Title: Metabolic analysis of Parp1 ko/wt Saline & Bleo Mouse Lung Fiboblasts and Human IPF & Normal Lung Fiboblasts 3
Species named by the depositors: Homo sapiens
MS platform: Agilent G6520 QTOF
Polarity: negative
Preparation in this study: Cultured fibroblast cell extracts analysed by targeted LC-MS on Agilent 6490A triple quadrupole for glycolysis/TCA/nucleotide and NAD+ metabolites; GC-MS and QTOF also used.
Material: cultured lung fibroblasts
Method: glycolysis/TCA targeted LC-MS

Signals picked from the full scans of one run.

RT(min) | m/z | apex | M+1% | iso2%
10.51 | 369.218 | 7.7e2 | - | -
10.53 | 551.245 | 1.4e3 | 40 | -
10.53 | 118.968 | 7.2e2 | - | -
10.54 | 135.031 | 1.4e3 | - | -
10.54 | 262.059 | 9.5e2 | - | -
10.54 | 885.948 | 8.7e2 | - | -
10.56 | 250.091 | 1.7e3 | - | -
10.56 | 325.101 | 1.0e3 | - | -
10.56 | 578.347 | 7.3e2 | - | -
10.58 | 289.978 | 1.0e3 | - | -
10.58 | 268.075 | 9.4e2 | - | -
10.58 | 880.263 | 9.2e2 | 36 | -
10.59 | 339.049 | 1.6e3 | - | -
10.59 | 227.110 | 1.1e3 | - | -
10.59 | 423.094 | 9.9e2 | - | -
10.59 | 173.009 | 9.2e2 | - | -
10.59 | 885.445 | 7.1e2 | - | -
10.61 | 467.081 | 1.3e3 | - | -
10.61 | 135.031 | 1.2e3 | - | -
10.61 | 305.043 | 7.5e2 | - | -
10.61 | 466.105 | 7.4e2 | - | -
10.63 | 705.193 | 8.1e2 | - | -
10.63 | 137.036 | 7.2e2 | - | -
10.64 | 287.981 | 2.3e3 | - | -
10.64 | 681.352 | 1.5e3 | - | -
10.64 | 316.063 | 1.2e3 | - | -
10.64 | 388.132 | 1.1e3 | - | -
10.64 | 395.104 | 9.9e2 | - | -
10.64 | 693.970 | 7.3e2 | - | -
10.64 | 317.094 | 7.3e2 | - | -
10.66 | 361.045 | 1.5e3 | - | -
10.68 | 221.016 | 1.3e3 | - | -
10.68 | 276.048 | 1.0e3 | - | -
10.68 | 709.384 | 9.9e2 | - | -
10.68 | 723.406 | 8.7e2 | - | -
10.69 | 737.414 | 2.0e3 | 37 | -
10.69 | 242.079 | 1.3e3 | - | -
10.69 | 765.446 | 1.1e3 | - | -
10.69 | 863.239 | 9.8e2 | - | -
10.69 | 132.012 | 9.3e2 | - | -
10.69 | 470.254 | 8.6e2 | - | -
10.69 | 313.116 | 7.5e2 | - | -
10.69 | 550.313 | 6.9e2 | - | -
10.71 | 216.053 | 2.4e3 | - | -
10.71 | 345.089 | 1.7e3 | - | -
10.71 | 425.107 | 9.3e2 | - | -
10.71 | 511.040 | 8.0e2 | - | -
10.73 | 152.995 | 1.6e3 | - | -
10.73 | 78.959 | 1.1e3 | - | -
10.74 | 509.042 | 2.2e3 | - | -
10.74 | 368.083 | 8.8e2 | - | -
10.74 | 759.147 | 8.5e2 | - | -
10.74 | 347.090 | 7.1e2 | - | -
10.76 | 132.048 | 2.3e3 | - | -
10.76 | 763.430 | 8.1e2 | - | -
10.76 | 251.038 | 7.3e2 | - | -
10.78 | 273.016 | 1.5e3 | - | -
10.78 | 568.997 | 8.9e2 | - | -
10.78 | 688.125 | 8.6e2 | - | -
10.78 | 761.146 | 7.8e2 | - | -
10.79 | 329.092 | 8.6e2 | - | -
10.79 | 331.098 | 7.2e2 | - | -
10.81 | 567.000 | 1.2e3 | - | -
10.81 | 95.024 | 9.0e2 | - | -
10.81 | 227.198 | 8.3e2 | - | -
10.83 | 437.265 | 1.0e3 | - | -
10.83 | 316.061 | 1.0e3 | - | -
10.83 | 162.838 | 7.4e2 | - | -
10.83 | 173.008 | 7.4e2 | - | -
10.84 | 582.255 | 3.0e3 | 24 | -
10.84 | 584.261 | 1.2e3 | - | -
10.84 | 301.046 | 8.6e2 | - | -
10.84 | 281.249 | 8.4e2 | - | -
10.84 | 209.932 | 7.9e2 | - | -
10.86 | 387.922 | 2.6e3 | - | -
10.86 | 389.919 | 2.4e3 | - | -
10.86 | 447.878 | 1.9e3 | - | -
10.86 | 449.874 | 9.4e2 | - | -
10.86 | 391.916 | 8.6e2 | - | -
10.86 | 223.019 | 8.0e2 | - | -
10.86 | 407.274 | 7.6e2 | - | -
10.88 | 445.882 | 1.5e3 | - | -
10.88 | 262.056 | 1.0e3 | - | -
10.88 | 628.230 | 9.6e2 | - | -
10.88 | 235.038 | 8.4e2 | - | -
10.89 | 283.082 | 1.4e3 | - | -
10.89 | 935.964 | 1.0e3 | - | -
10.89 | 444.255 | 9.4e2 | - | -
10.89 | 626.218 | 9.4e2 | - | -
10.91 | 546.280 | 3.0e3 | 31 | -
10.91 | 250.039 | 1.5e3 | - | -
10.91 | 604.234 | 1.5e3 | 38 | -
10.91 | 191.010 | 1.0e3 | - | -
10.91 | 303.055 | 8.0e2 | - | -
10.91 | 183.959 | 7.7e2 | - | -
10.91 | 318.110 | 7.2e2 | - | -
10.93 | 189.007 | 1.7e3 | - | -
10.93 | 407.280 | 8.4e2 | - | -
10.94 | 263.053 | 3.0e3 | - | -
10.94 | 505.838 | 1.1e3 | - | -
10.94 | 445.250 | 1.0e3 | - | -
10.94 | 757.977 | 7.0e2 | - | -
10.96 | 580.239 | 9.3e2 | - | -
10.96 | 626.226 | 8.9e2 | - | -
10.96 | 284.774 | 8.3e2 | - | -
10.96 | 239.113 | 7.8e2 | - | -
10.98 | 443.254 | 2.2e3 | - | -
10.98 | 258.921 | 9.1e2 | - | -
10.99 | 210.931 | 2.9e3 | - | -
11.01 | 1005.971 | 1.8e3 | - | -
11.01 | 288.914 | 7.8e2 | - | -
11.03 | 164.037 | 2.6e3 | 21 | -
11.03 | 857.975 | 2.6e3 | - | -
11.03 | 154.945 | 1.9e3 | - | -
11.03 | 160.841 | 9.1e2 | - | -
11.03 | 144.868 | 7.5e2 | - | -
11.04 | 310.899 | 1.1e3 | - | -
11.04 | 209.935 | 8.3e2 | - | -
11.06 | 496.266 | 2.3e3 | 29 | -
11.08 | 364.909 | 2.0e3 | - | -
11.08 | 130.050 | 1.8e3 | - | -
11.09 | 197.807 | 1.5e3 | - | -
11.09 | 292.889 | 1.2e3 | - | -
11.09 | 1034.986 | 8.9e2 | - | -
11.11 | 226.966 | 2.4e3 | - | -
11.11 | 304.945 | 2.1e3 | - | -
11.11 | 376.968 | 7.9e2 | - | -
11.13 | 187.042 | 2.6e3 | - | -
11.13 | 304.943 | 2.3e3 | 32 | -
11.13 | 1005.966 | 1.9e3 | 31 | -
11.13 | 248.046 | 1.4e3 | - | -
11.13 | 520.264 | 1.4e3 | - | -
11.13 | 967.998 | 1.3e3 | - | -
11.13 | 195.810 | 1.2e3 | - | -
11.13 | 884.007 | 9.3e2 | - | -
11.13 | 287.929 | 8.6e2 | - | -
11.13 | 910.027 | 8.3e2 | - | -
11.13 | 757.980 | 8.1e2 | - | -
11.14 | 208.845 | 2.5e3 | - | -
11.14 | 160.061 | 2.1e3 | - | -
11.14 | 256.995 | 2.1e3 | - | -
11.14 | 200.039 | 1.1e3 | - | -
11.14 | 1012.032 | 1.0e3 | - | -
11.14 | 1007.994 | 9.8e2 | - | -
11.14 | 125.001 | 8.1e2 | - | -
11.14 | 199.803 | 7.6e2 | - | -
11.14 | 314.956 | 7.0e2 | - | -
11.16 | 272.794 | 3.0e3 | - | -
11.16 | 258.995 | 7.9e2 | - | -
11.16 | 465.100 | 7.8e2 | - | -
11.18 | 384.717 | 2.4e3 | - | -
11.18 | 564.582 | 1.8e3 | - | -
11.18 | 210.928 | 1.7e3 | - | -
11.18 | 330.753 | 1.6e3 | - | -
11.18 | 506.625 | 1.3e3 | - | -
11.18 | 96.921 | 9.9e2 | - | -
11.18 | 518.605 | 8.1e2 | - | -
11.19 | 210.841 | 3.0e3 | - | -
11.19 | 201.038 | 2.8e3 | - | -
11.19 | 187.046 | 2.4e3 | - | -
11.19 | 212.838 | 1.5e3 | - | -
11.19 | 190.046 | 1.3e3 | - | -
11.19 | 388.711 | 1.2e3 | - | -
11.19 | 186.045 | 1.1e3 | - | -
11.19 | 576.560 | 8.3e2 | - | -
11.21 | 504.628 | 3.1e3 | - | -
11.21 | 446.668 | 2.7e3 | - | -
11.21 | 618.551 | 1.6e3 | - | -
11.21 | 154.879 | 1.6e3 | - | -
11.21 | 1024.038 | 1.3e3 | - | -
11.21 | 498.637 | 1.1e3 | - | -
11.21 | 578.558 | 1.1e3 | - | -
11.21 | 382.719 | 1.1e3 | - | -
11.21 | 448.666 | 1.1e3 | - | -
11.21 | 691.971 | 1.0e3 | - | -
11.21 | 680.499 | 1.0e3 | - | -
11.21 | 812.390 | 7.0e2 | - | -
11.23 | 558.591 | 2.9e3 | - | -
11.23 | 386.713 | 2.1e3 | - | -
11.23 | 324.760 | 2.1e3 | - | -
11.23 | 618.546 | 1.8e3 | 22 | 97
11.23 | 798.414 | 1.6e3 | - | -
11.23 | 616.554 | 1.5e3 | - | -
11.23 | 440.676 | 1.5e3 | - | -
11.23 | 790.424 | 1.1e3 | - | -
11.23 | 800.416 | 8.6e2 | - | -
11.23 | 734.464 | 8.4e2 | - | -
11.23 | 808.396 | 7.6e2 | - | -
11.24 | 794.420 | 2.4e3 | - | -
11.24 | 796.417 | 2.2e3 | - | -
11.24 | 792.420 | 1.7e3 | - | -
11.24 | 678.504 | 1.7e3 | - | -
11.24 | 160.998 | 1.2e3 | - | -
11.24 | 676.505 | 1.1e3 | - | -
11.24 | 276.060 | 1.1e3 | - | -
11.24 | 566.582 | 1.0e3 | - | -
11.24 | 556.594 | 9.0e2 | - | -
11.24 | 88.040 | 7.9e2 | - | -
11.24 | 682.500 | 7.0e2 | - | -
11.26 | 254.079 | 2.9e3 | 17 | 33
11.26 | 174.017 | 2.3e3 | - | -
11.26 | 146.081 | 1.7e3 | - | -
11.26 | 253.030 | 1.3e3 | - | -
11.26 | 856.987 | 9.4e2 | - | -
11.26 | 736.464 | 8.7e2 | - | -
11.28 | 129.021 | 2.1e3 | - | -
11.28 | 137.035 | 1.8e3 | - | -
11.28 | 622.545 | 8.5e2 | - | -
11.29 | 171.100 | 1.1e3 | - | -
11.29 | 248.837 | 1.1e3 | - | -
11.29 | 252.829 | 8.3e2 | - | -
11.29 | 322.856 | 7.3e2 | - | -
11.31 | 185.042 | 2.0e3 | - | -
11.31 | 383.112 | 1.6e3 | - | -
11.31 | 250.833 | 1.4e3 | - | -
11.31 | 258.847 | 1.2e3 | - | -
11.31 | 335.033 | 1.0e3 | - | -
11.31 | 227.204 | 8.8e2 | - | -
11.31 | 316.806 | 8.8e2 | - | -
11.31 | 314.809 | 7.3e2 | - | -
11.31 | 542.626 | 6.9e2 | - | -
11.33 | 256.850 | 9.4e2 | - | -
11.34 | 316.889 | 1.3e3 | - | -
11.34 | 152.938 | 1.3e3 | - | -
11.34 | 292.847 | 9.2e2 | - | -
11.34 | 422.931 | 8.3e2 | - | -
11.34 | 398.894 | 8.2e2 | - | -
11.34 | 290.848 | 6.9e2 | - | -
11.36 | 584.944 | 7.8e2 | - | -
11.38 | 383.116 | 1.6e3 | - | -
11.38 | 129.027 | 1.6e3 | - | -
11.38 | 256.934 | 1.0e3 | - | -
11.38 | 99.008 | 7.4e2 | - | -
11.38 | 150.015 | 7.4e2 | - | -
11.38 | 272.883 | 7.4e2 | - | -
11.39 | 881.028 | 1.7e3 | - | -
11.39 | 171.137 | 1.3e3 | - | -
11.39 | 115.075 | 1.1e3 | - | -
11.39 | 285.101 | 9.3e2 | - | -
11.39 | 192.957 | 8.4e2 | - | -
11.39 | 478.893 | 7.8e2 | - | -
11.39 | 154.945 | 7.8e2 | - | -
11.39 | 129.091 | 7.1e2 | - | -
11.41 | 314.892 | 1.2e3 | - | -
11.41 | 258.929 | 9.1e2 | - | -
11.41 | 198.892 | 7.0e2 | - | -
11.43 | 185.994 | 2.7e3 | - | -
11.43 | 300.105 | 1.2e3 | - | -
11.43 | 174.013 | 9.5e2 | - | -
11.43 | 176.045 | 9.3e2 | - | -
11.43 | 274.878 | 8.1e2 | - | -
11.43 | 315.109 | 7.1e2 | - | -
11.44 | 301.096 | 2.0e3 | - | -
11.44 | 396.893 | 1.0e3 | - | -
11.44 | 154.942 | 1.0e3 | - | -
11.46 | 296.926 | 1.4e3 | - | -
11.46 | 240.051 | 1.3e3 | - | -
11.46 | 502.857 | 8.6e2 | - | -
11.48 | 201.038 | 2.9e3 | - | -
11.48 | 210.037 | 2.5e3 | - | -
11.48 | 298.924 | 1.1e3 | - | -
11.48 | 253.215 | 7.8e2 | - | -
11.49 | 187.991 | 1.0e3 | - | -
11.49 | 504.855 | 8.2e2 | - | -
11.49 | 581.958 | 8.0e2 | - | -
11.49 | 396.897 | 7.8e2 | - | -
11.51 | 234.999 | 1.1e3 | - | -
11.51 | 470.934 | 7.2e2 | - | -
11.53 | 227.201 | 1.1e3 | - | -
11.53 | 143.105 | 1.1e3 | - | -
11.54 | 460.936 | 8.9e2 | - | -
11.54 | 277.060 | 7.4e2 | - | -
11.56 | 380.929 | 9.3e2 | - | -
11.56 | 624.858 | 7.6e2 | - | -
11.58 | 154.940 | 8.0e2 | - | -
11.58 | 238.968 | 7.6e2 | - | -
11.59 | 198.975 | 2.3e3 | - | -
11.59 | 306.936 | 8.3e2 | - | -
11.61 | 528.903 | 9.2e2 | - | -
11.61 | 978.970 | 7.0e2 | - | -
11.63 | 706.983 | 1.6e3 | - | -
11.63 | 1052.555 | 1.0e3 | 74 | -
11.63 | 298.922 | 9.7e2 | - | -
11.64 | 378.932 | 1.1e3 | - | -
11.64 | 796.933 | 9.7e2 | - | -
11.64 | 337.234 | 7.3e2 | - | -
11.66 | 484.979 | 1.7e3 | - | -
11.66 | 404.970 | 1.0e3 | - | -
11.66 | 1052.292 | 9.0e2 | - | -
11.66 | 299.003 | 7.7e2 | - | -
11.66 | 693.963 | 7.3e2 | - | -
11.68 | 338.935 | 2.6e3 | - | -
11.68 | 402.977 | 2.6e3 | - | -
11.68 | 586.938 | 1.2e3 | - | -
11.68 | 143.107 | 1.1e3 | - | -
11.68 | 1058.302 | 9.0e2 | - | -
11.68 | 1052.307 | 9.0e2 | - | -
11.68 | 301.092 | 8.5e2 | - | -
11.68 | 446.896 | 8.0e2 | - | -
11.68 | 1058.039 | 7.5e2 | 99 | -
11.69 | 666.941 | 1.3e3 | - | -
11.69 | 364.896 | 9.4e2 | - | -
11.69 | 249.031 | 8.9e2 | - | -
11.69 | 1058.562 | 8.2e2 | - | -
11.69 | 258.982 | 7.6e2 | - | -
11.71 | 502.939 | 2.1e3 | - | -
11.71 | 608.903 | 1.5e3 | - | -
11.71 | 60.017 | 1.3e3 | - | -
11.71 | 363.982 | 9.2e2 | - | -
11.71 | 419.065 | 7.1e2 | - | -
11.73 | 340.933 | 1.9e3 | - | -
11.73 | 584.941 | 1.6e3 | - | -
11.73 | 714.947 | 1.6e3 | - | -
11.73 | 208.070 | 1.3e3 | - | -
11.73 | 552.943 | 1.1e3 | - | -
11.73 | 827.976 | 9.3e2 | - | -
11.73 | 1052.817 | 8.9e2 | - | -
11.73 | 146.047 | 8.5e2 | - | -
11.73 | 445.985 | 8.3e2 | - | -
11.73 | 484.896 | 7.4e2 | - | -
11.73 | 772.992 | 7.4e2 | - | -
11.74 | 388.940 | 1.1e3 | - | -
11.74 | 584.854 | 7.6e2 | - | -
11.74 | 724.903 | 6.9e2 | - | -
11.76 | 256.235 | 1.9e3 | - | -
11.76 | 444.900 | 1.1e3 | - | -
11.76 | 446.901 | 7.9e2 | - | -
11.76 | 291.007 | 7.4e2 | - | -
11.78 | 256.931 | 1.5e3 | - | -
11.78 | 422.936 | 1.5e3 | - | -
11.78 | 362.898 | 1.4e3 | - | -
11.78 | 690.904 | 1.3e3 | - | -
11.78 | 820.964 | 8.6e2 | - | -
11.78 | 730.898 | 7.6e2 | - | -
11.79 | 446.980 | 1.8e3 | - | -
11.79 | 772.984 | 9.2e2 | - | -
11.79 | 566.981 | 9.1e2 | - | -
11.79 | 258.848 | 7.2e2 | - | -
11.81 | 307.113 | 2.6e3 | 21 | -
11.81 | 856.955 | 1.2e3 | - | -
11.81 | 610.892 | 9.8e2 | - | -
11.81 | 462.930 | 8.3e2 | - | -
11.83 | 633.028 | 3.0e3 | - | -
11.83 | 263.013 | 2.9e3 | - | -
11.83 | 608.985 | 2.6e3 | - | -
11.83 | 176.044 | 2.0e3 | - | -
11.83 | 340.984 | 1.3e3 | - | -
11.83 | 417.032 | 7.2e2 | - | -
11.84 | 550.947 | 2.4e3 | - | -
11.84 | 632.946 | 2.1e3 | - | -
11.84 | 420.938 | 2.0e3 | - | -
11.84 | 470.030 | 1.6e3 | - | -
11.84 | 257.046 | 1.2e3 | - | -
11.84 | 271.086 | 1.1e3 | - | -
11.84 | 528.901 | 1.0e3 | - | -
11.84 | 750.905 | 8.5e2 | - | -
11.84 | 808.852 | 7.4e2 | - | -
11.84 | 253.027 | 7.4e2 | - | -
11.84 | 560.893 | 7.0e2 | - | -
11.86 | 508.939 | 1.1e3 | - | -
11.86 | 422.986 | 9.6e2 | - | -
11.86 | 238.966 | 8.2e2 | - | -
11.86 | 389.027 | 8.0e2 | - | -
11.86 | 450.974 | 7.6e2 | - | -
11.86 | 368.976 | 7.6e2 | - | -
11.88 | 285.100 | 2.5e3 | - | -
11.88 | 509.017 | 2.4e3 | - | -
11.88 | 656.990 | 2.2e3 | 22 | -
11.88 | 690.968 | 1.7e3 | - | -
11.88 | 373.009 | 9.0e2 | - | -
11.88 | 634.945 | 8.6e2 | - | -
11.88 | 754.941 | 8.0e2 | - | -
11.88 | 832.899 | 8.0e2 | - | -
11.88 | 542.946 | 7.4e2 | - | -
11.89 | 574.990 | 2.8e3 | - | -
11.89 | 364.977 | 2.8e3 | - | -
11.89 | 1005.967 | 9.5e2 | - | -
11.89 | 337.233 | 9.5e2 | - | -
11.89 | 486.970 | 8.8e2 | - | -
11.89 | 591.013 | 8.4e2 | - | -
11.89 | 211.063 | 8.3e2 | - | -
11.89 | 502.856 | 7.1e2 | - | -
11.91 | 780.024 | 1.3e3 | - | -
11.91 | 322.967 | 1.3e3 | - | -
11.91 | 672.943 | 1.1e3 | - | -
11.91 | 426.936 | 7.1e2 | - | -
11.93 | 198.974 | 2.5e3 | - | -
11.93 | 715.029 | 2.0e3 | 25 | -
11.93 | 224.022 | 1.7e3 | - | -
11.93 | 528.981 | 1.6e3 | - | -
11.93 | 200.971 | 1.2e3 | - | -
11.93 | 856.967 | 1.2e3 | - | -
11.93 | 504.969 | 1.1e3 | - | -
11.93 | 552.032 | 1.0e3 | - | -
11.93 | 177.037 | 9.7e2 | - | -
11.93 | 154.943 | 9.3e2 | - | -
11.93 | 129.090 | 8.7e2 | - | -
11.94 | 388.027 | 2.8e3 | - | -
11.94 | 610.982 | 1.1e3 | - | -
11.94 | 307.025 | 8.5e2 | - | -
